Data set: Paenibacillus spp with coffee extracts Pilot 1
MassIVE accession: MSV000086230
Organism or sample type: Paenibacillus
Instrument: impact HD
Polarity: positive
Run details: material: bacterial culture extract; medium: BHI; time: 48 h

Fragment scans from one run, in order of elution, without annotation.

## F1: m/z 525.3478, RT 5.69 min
mz	rel. int.
524.327	2
524.827	1
525.348	100

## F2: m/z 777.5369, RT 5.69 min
mz	rel. int.
773.979	1
774.502	1
775.007	1
775.520	2
777.537	100

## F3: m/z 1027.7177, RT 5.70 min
mz	rel. int.
827.430	1
1025.695	2
1027.718	100

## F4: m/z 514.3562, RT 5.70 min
mz	rel. int.
80.994	19
99.046	26
115.043	25
117.059	95
123.086	35
171.126	24
175.108	42
228.964	25
233.159	47
245.098	29
251.031	19
256.246	17
307.092	18
313.188	45
331.197	45
371.233	54
389.243	100
429.275	24
447.281	92
448.293	20
455.254	24
473.302	45
496.308	26
505.330	77
506.333	21
511.329	17
512.497	40

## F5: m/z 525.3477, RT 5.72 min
mz	rel. int.
524.338	3
524.840	1
525.347	100

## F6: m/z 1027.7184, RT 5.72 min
mz	rel. int.
175.109	1
583.319	1
781.466	1
827.441	1
828.438	1
1025.577	1
1025.701	3
1027.718	100

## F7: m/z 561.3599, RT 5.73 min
mz	rel. int.
131.042	2
525.347	53
525.849	31
526.350	11
526.847	3
561.359	100

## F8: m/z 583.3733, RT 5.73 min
mz	rel. int.
117.025	1
117.060	1
371.197	1
496.759	1
519.260	4
520.261	1
525.342	1
547.355	1
554.369	3
554.869	2
555.372	1
558.012	2
583.373	100

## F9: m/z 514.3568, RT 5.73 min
mz	rel. int.
117.060	37
118.066	21
123.088	16
155.052	16
184.866	18
228.218	17
245.102	43
256.250	46
257.247	18
283.249	45
313.184	26
331.197	33
363.160	37
389.243	100
419.226	19
429.279	39
444.374	29
447.286	51
455.257	18
473.298	27
505.334	51
512.503	36

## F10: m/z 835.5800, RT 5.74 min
mz	rel. int.
835.579	100

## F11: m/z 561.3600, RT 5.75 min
mz	rel. int.
131.042	1
229.135	2
524.343	2
524.835	1
525.348	39
525.847	20
526.351	9
526.853	3
558.016	1
558.354	3
559.363	2
559.521	1
561.358	100

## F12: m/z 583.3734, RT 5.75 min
mz	rel. int.
117.024	1
519.256	3
520.265	1
525.346	1
525.839	1
547.361	1
547.862	1
548.358	1
554.369	7
554.871	3
555.374	1
558.015	1
580.361	1
581.377	1
583.373	100

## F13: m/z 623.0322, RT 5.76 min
mz	rel. int.
125.962	4
269.920	4
287.933	5
289.930	7
290.914	4
291.924	5
331.943	12
333.936	4
351.950	11
352.934	4
353.946	4
373.956	4
391.969	4
393.962	21
395.958	5
413.969	14
415.967	13
455.982	19
457.977	5
475.988	21
477.984	35
478.982	3
540.004	100
541.007	10
558.015	33
619.886	7
620.408	22
620.912	14
621.414	5
623.031	82

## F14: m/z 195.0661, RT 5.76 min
mz	rel. int.
83.025	13
109.008	4
110.039	26
123.012	19
138.038	100
139.041	7
154.047	8
195.066	23

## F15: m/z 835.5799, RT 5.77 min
mz	rel. int.
835.580	100

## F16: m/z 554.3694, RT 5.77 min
mz	rel. int.
326.197	1
524.339	1
552.675	1
554.369	100

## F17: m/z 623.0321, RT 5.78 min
mz	rel. int.
269.922	5
287.935	5
289.930	7
290.914	5
291.925	5
311.937	4
329.948	5
331.945	14
351.950	8
353.945	5
373.954	4
393.962	26
395.958	5
413.970	18
415.964	15
455.982	21
457.977	6
475.989	22
477.985	39
540.003	100
541.008	9
558.015	37
619.388	4
619.887	9
620.408	11
620.909	7
623.032	95

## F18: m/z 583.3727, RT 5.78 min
mz	rel. int.
429.272	1
496.754	1
519.260	7
545.363	1
546.354	2
546.851	1
547.357	1
554.369	29
554.871	11
555.372	5
558.015	2
581.384	2
581.871	1
583.373	100

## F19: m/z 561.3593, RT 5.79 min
mz	rel. int.
104.023	1
115.050	1
117.026	2
117.060	3
131.041	3
227.085	3
228.962	1
229.137	5
245.095	1
263.125	5
344.181	2
360.181	4
361.185	1
455.266	1
486.424	2
519.255	3
520.255	1
524.341	14
524.838	9
525.347	40
525.849	24
526.353	11
526.858	4
538.007	2
558.013	6
558.348	9
558.684	1
559.364	9
559.521	5
561.359	100

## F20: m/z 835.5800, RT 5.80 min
mz	rel. int.
835.580	100

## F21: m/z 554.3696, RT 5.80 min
mz	rel. int.
553.010	1
553.343	2
553.846	1
554.369	100

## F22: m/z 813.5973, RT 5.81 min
mz	rel. int.
81.033	3
99.047	16
100.051	4
101.063	6
115.044	25
117.060	15
157.097	100
158.100	17
159.110	3
175.108	8
215.143	9
360.184	4
781.507	5
782.012	5
810.527	6
811.023	4
811.543	4

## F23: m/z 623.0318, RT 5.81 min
mz	rel. int.
269.922	4
287.934	5
289.929	7
290.916	4
291.923	4
331.943	13
333.938	4
351.950	9
353.943	6
373.956	4
393.963	24
395.957	5
411.973	4
413.970	15
415.964	17
455.982	20
457.977	7
475.989	23
477.984	40
478.984	4
540.003	100
541.007	11
554.370	9
554.870	5
558.015	34
619.886	6
620.399	4
623.030	89

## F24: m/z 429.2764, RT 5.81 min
mz	rel. int.
70.026	3
104.961	2
129.071	2
158.066	3
215.116	4
313.190	2
429.276	100

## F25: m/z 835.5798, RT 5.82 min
mz	rel. int.
835.580	100

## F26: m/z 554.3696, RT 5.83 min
mz	rel. int.
553.345	2
553.848	1
554.369	100

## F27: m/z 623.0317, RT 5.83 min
mz	rel. int.
269.922	6
287.931	5
289.930	10
290.913	6
291.928	4
329.943	4
331.942	15
333.938	4
351.949	11
352.937	4
353.949	5
373.955	6
393.962	22
395.960	4
413.969	16
415.966	15
416.952	4
455.982	19
457.978	7
475.989	26
477.984	39
540.004	100
541.006	11
554.369	8
554.871	6
558.016	34
559.019	4
619.889	5
623.032	89

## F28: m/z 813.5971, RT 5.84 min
mz	rel. int.
81.032	4
97.032	6
99.009	3
99.047	35
101.062	7
115.045	22
117.060	11
157.096	100
158.097	8
175.113	6
211.125	4
215.144	9
216.149	5
233.158	7
313.189	5
519.255	5
554.369	4
660.403	4
729.973	6
769.465	3
781.514	4
782.012	4
782.498	4
809.566	10
809.988	3
810.544	23
811.037	6
811.551	10

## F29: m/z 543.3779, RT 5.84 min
mz	rel. int.
80.993	23
117.061	100
123.086	17
157.098	34
175.110	58
200.119	23
215.119	24
233.157	40
256.247	19
283.250	17
313.188	62
331.203	35
371.232	28
389.245	72
390.245	28
429.272	28
447.283	68
448.296	20
474.304	19
502.324	31
502.828	40
505.334	45
525.325	19
540.530	30

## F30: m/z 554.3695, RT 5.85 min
mz	rel. int.
553.354	1
553.861	1
554.369	100
